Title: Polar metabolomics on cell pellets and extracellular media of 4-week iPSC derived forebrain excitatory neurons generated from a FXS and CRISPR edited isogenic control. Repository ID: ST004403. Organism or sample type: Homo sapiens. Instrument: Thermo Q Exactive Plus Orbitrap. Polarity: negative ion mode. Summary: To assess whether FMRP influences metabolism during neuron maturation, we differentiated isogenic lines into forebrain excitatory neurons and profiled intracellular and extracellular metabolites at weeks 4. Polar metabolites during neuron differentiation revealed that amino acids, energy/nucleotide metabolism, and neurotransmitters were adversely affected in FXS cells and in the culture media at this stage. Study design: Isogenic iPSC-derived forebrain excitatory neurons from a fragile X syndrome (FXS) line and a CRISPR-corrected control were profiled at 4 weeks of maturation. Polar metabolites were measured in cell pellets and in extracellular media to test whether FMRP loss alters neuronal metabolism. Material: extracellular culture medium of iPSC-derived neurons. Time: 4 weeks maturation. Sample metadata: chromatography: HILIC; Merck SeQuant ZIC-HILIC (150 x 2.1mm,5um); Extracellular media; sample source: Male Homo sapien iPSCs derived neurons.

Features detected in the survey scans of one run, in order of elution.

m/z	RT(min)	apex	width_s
76.003	13.35	3.2e5	12
162.078	13.35	3.2e5	13
142.040	13.35	3.1e5	13
135.019	13.35	3.1e5	13
176.057	13.35	3.1e5	13
191.093	13.35	3.0e5	13
177.041	13.35	2.9e5	12
169.051	13.35	2.7e5	13
118.004	13.35	2.4e5	12
180.077	13.35	2.4e5	13
199.073	13.35	2.4e5	13
211.073	13.35	2.3e5	13
143.035	13.35	2.2e5	7
232.084	13.38	2.4e5	6
117.020	13.45	4.8e5	7
104.024	13.45	2.5e5	12
176.082	13.45	2.3e5	13
158.046	13.47	4.4e5	13
210.078	13.47	4.4e5	13
228.089	13.47	3.9e5	7
156.056	13.47	3.3e5	13
225.089	13.47	3.1e5	7
203.057	13.47	3.0e5	13
143.035	13.47	2.8e5	7
230.105	13.47	2.7e5	6
241.084	13.47	2.5e5	5
218.068	13.47	2.5e5	12
232.084	13.47	2.4e5	7
237.090	13.52	2.4e5	7
225.089	13.69	8.7e5	6
229.084	13.69	7.1e5	6
232.084	13.69	7.0e5	6
240.089	13.69	6.4e5	6
220.084	13.69	5.5e5	6
267.100	13.69	4.2e5	6
258.100	13.69	4.1e5	6
227.105	13.69	4.1e5	10
223.074	13.69	3.9e5	6
207.052	13.69	3.4e5	10
107.060	13.69	2.9e5	12
254.105	13.69	2.9e5	6
238.073	13.69	2.8e5	6
245.079	13.69	2.7e5	6
134.054	13.69	2.7e5	10
122.043	13.69	2.6e5	9
156.031	13.69	2.6e5	10
238.085	13.69	2.4e5	7
233.068	13.69	2.4e5	6
222.078	13.69	2.3e5	7
245.116	13.69	2.2e5	6
247.095	13.69	2.2e5	6
256.120	13.69	2.1e5	4
103.029	13.69	2.1e5	16
228.089	13.69	1.0e6	6
243.100	13.69	6.5e5	6
244.084	13.69	5.7e5	6
230.068	13.69	5.2e5	6
242.105	13.69	5.0e5	6
246.100	13.69	4.2e5	6
271.095	13.69	3.3e5	6
273.111	13.69	2.9e5	6
268.096	13.69	2.8e5	6
239.069	13.69	2.3e5	10
117.020	13.71	1.4e6	12
142.040	13.71	7.5e5	12
118.004	13.71	6.7e5	9
219.088	13.71	6.2e5	12
186.067	13.71	4.2e5	9
136.014	13.71	4.0e5	7
172.070	13.71	4.0e5	12
194.056	13.71	3.8e5	12
160.070	13.71	3.3e5	45
121.003	13.71	2.9e5	10
192.088	13.71	2.9e5	9
137.071	13.71	2.8e5	10
211.062	13.71	2.7e5	12
171.030	13.71	2.7e5	10
141.020	13.71	2.6e5	10
189.089	13.71	2.6e5	12
85.039	13.71	2.4e5	9
163.069	13.71	2.4e5	6
131.060	13.71	2.3e5	10
166.025	13.71	2.2e5	6
124.059	13.71	2.2e5	27
143.045	13.71	2.1e5	32
198.042	13.71	2.1e5	7
226.073	13.74	6.5e5	6
227.068	13.74	4.5e5	6
269.116	13.74	3.6e5	6
231.100	13.74	3.0e5	6
221.068	13.74	2.9e5	6
175.025	13.74	2.8e5	7
256.084	13.74	2.8e5	6
162.041	13.74	2.5e5	10
260.116	13.74	2.3e5	6
298.106	13.74	2.2e5	5
134.046	13.78	4.2e5	12
100.984	13.78	2.1e5	29
220.084	13.81	5.4e5	3
106.043	13.81	2.7e5	16
241.121	13.81	2.2e5	4
205.159	13.86	2.4e5	401
121.029	13.88	4.9e5	13
117.074	13.88	2.2e5	14
108.038	13.90	9.8e5	40
148.062	13.90	5.7e5	33
145.040	13.90	2.5e5	13
74.992	13.90	2.3e5	76
195.067	13.90	2.2e5	11
106.036	13.90	2.2e5	14
156.056	13.93	9.4e5	33
164.082	13.93	7.7e5	52
189.041	13.93	6.2e5	33
207.088	13.93	5.8e5	33
188.093	13.93	5.4e5	34
215.057	13.93	4.6e5	32
134.046	13.93	4.4e5	19
168.077	13.93	3.2e5	46
134.054	13.93	3.0e5	32
187.098	13.93	2.9e5	52
107.060	13.93	2.8e5	42
152.082	13.93	2.5e5	43
209.068	13.93	2.5e5	22
235.083	13.93	2.5e5	32
121.028	14.00	4.0e5	6
72.008	14.05	2.9e5	30
76.003	14.07	9.5e5	17
76.987	14.07	6.4e5	17
84.019	14.07	5.0e5	17
109.003	14.07	4.8e5	9
129.029	14.07	3.4e5	29
90.970	14.07	2.9e5	167
85.003	14.07	2.7e5	7
188.057	14.12	1.5e6	33
151.050	14.12	1.3e6	40
193.072	14.12	1.2e6	33
158.035	14.12	1.2e6	33
162.030	14.12	1.1e6	33
203.093	14.12	1.1e6	45
213.089	14.12	9.8e5	46
169.051	14.12	9.6e5	33
174.078	14.12	9.4e5	33
177.041	14.12	9.3e5	33
232.084	14.12	9.2e5	22
119.060	14.12	8.6e5	52
185.046	14.12	8.4e5	33
176.057	14.12	8.4e5	33
230.105	14.12	8.2e5	22
255.100	14.12	7.8e5	32
165.041	14.12	6.9e5	33
246.100	14.12	6.1e5	20
144.019	14.12	5.9e5	33
182.046	14.12	5.7e5	33
212.057	14.12	5.7e5	33
240.089	14.12	5.7e5	32
253.085	14.12	5.5e5	30
182.056	14.12	5.4e5	40
215.068	14.12	5.4e5	33
223.074	14.12	5.2e5	10
282.111	14.12	4.9e5	3
178.073	14.12	4.9e5	37
227.105	14.12	4.7e5	13
201.089	14.12	4.7e5	33
187.073	14.12	4.7e5	33
227.068	14.12	4.5e5	20
167.057	14.12	4.5e5	33
174.030	14.12	4.3e5	23
135.038	14.12	4.3e5	39
164.065	14.12	4.2e5	34
192.041	14.12	4.2e5	23
121.003	14.12	4.1e5	33
188.082	14.12	4.1e5	22
95.060	14.12	4.0e5	56
204.052	14.12	4.0e5	33
257.079	14.12	3.9e5	10
196.072	14.12	3.9e5	32
251.105	14.12	3.8e5	24
234.099	14.12	3.8e5	22
176.065	14.12	3.7e5	33
139.014	14.12	3.7e5	33
164.057	14.12	3.6e5	23
190.081	14.12	3.5e5	37
198.042	14.12	3.4e5	9
248.079	14.12	3.3e5	14
132.031	14.12	3.2e5	14
141.020	14.12	3.1e5	33
231.100	14.12	3.1e5	22
264.101	14.12	3.1e5	14
156.031	14.12	3.1e5	22
147.019	14.12	3.1e5	19
181.051	14.12	3.1e5	33
175.025	14.12	3.0e5	32
223.083	14.12	3.0e5	17
254.105	14.12	2.9e5	32
260.115	14.12	2.8e5	9
270.111	14.12	2.8e5	22
260.079	14.12	2.7e5	11
195.088	14.12	2.6e5	20
208.062	14.12	2.5e5	27
179.093	14.12	2.5e5	19
